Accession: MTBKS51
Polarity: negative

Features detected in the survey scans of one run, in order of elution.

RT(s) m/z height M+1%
376 533.301 5.1e0 -
377 631.278 4.1e0 -
378 133.018 5.1e0 -
379 469.152 7.1e0 -
379 730.041 7.1e0 -
379 643.095 7.1e0 -
380 115.920 2.4e1 -
380 677.134 2.3e1 -
380 675.253 1.6e1 -
380 173.870 1.3e1 -
380 146.943 1.2e1 -
380 145.935 1.2e1 -
380 127.866 8.6e0 -
380 152.896 5.1e0 -
380 142.947 4.1e0 -
380 723.127 3.0e0 -
381 503.331 4.1e0 -
381 125.922 3.0e0 -
382 133.014 1.0e1 -
382 114.935 8.1e0 -
383 115.920 2.3e1 -
383 183.011 1.5e1 -
384 595.106 1.8e1 -
384 100.929 1.2e1 -
385 115.008 4.1e0 -
385 114.942 6.1e0 -
386 492.100 1.4e1 -
386 223.102 1.0e1 -
387 677.123 1.3e1 -
387 129.934 4.1e0 -
387 612.111 7.1e0 -
387 429.803 6.1e0 -
388 174.876 1.4e1 -
388 118.992 1.0e1 -
388 161.045 3.7e0 -
388 183.018 1.6e1 -
388 134.987 1.4e1 -
389 114.929 6.1e0 -
389 206.974 2.1e1 -
390 478.119 2.1e1 -
390 624.202 1.0e1 -
390 123.902 1.0e1 -
390 218.864 9.1e0 -
390 135.900 8.5e0 -
392 117.928 2.1e1 -
392 127.871 9.1e0 -
392 576.306 4.1e0 -
392 661.274 4.1e0 -
392 476.084 3.0e0 -
393 103.919 1.7e1 -
393 125.920 8.1e0 -
393 146.886 4.1e0 -
394 146.936 2.1e1 -
395 471.181 1.8e1 -
395 543.318 1.5e1 -
395 218.869 1.1e1 -
395 134.990 1.2e1 -
396 235.926 6.1e0 -
396 263.859 5.1e0 -
397 118.932 7.6e0 -
397 134.888 6.1e0 -
397 103.923 1.8e1 -
398 135.898 5.1e0 -
399 114.933 9.4e0 -
400 605.346 1.1e1 -
400 444.145 1.1e1 -
400 352.853 7.1e0 -
400 180.900 6.1e0 -
401 535.072 1.7e1 -
401 606.009 8.1e0 -
401 101.930 4.1e0 -
402 173.874 1.2e1 -
402 125.872 1.0e1 -
403 183.013 1.4e1 -
403 199.845 4.1e0 -
403 534.074 2.6e1 -
403 162.983 1.6e1 -
403 272.789 5.9e0 -
403 219.857 4.1e0 -
404 146.938 1.8e1 -
404 206.971 2.0e1 -
405 218.869 1.3e1 -
405 587.366 5.1e0 -
405 730.070 4.1e0 -
406 605.349 1.1e1 -
406 535.078 2.4e1 -
407 100.930 1.8e1 -
407 645.265 6.1e0 -
408 178.977 1.6e1 -
408 145.931 1.4e1 -
408 118.932 7.8e0 -
409 263.865 3.0e0 -
409 174.877 8.5e0 -
410 137.008 3.4e1 -
410 102.952 2.5e1 -
410 262.854 1.5e1 -
410 180.896 7.1e0 -
411 145.928 1.6e1 -
411 115.920 2.8e1 -
412 134.898 1.0e1 -
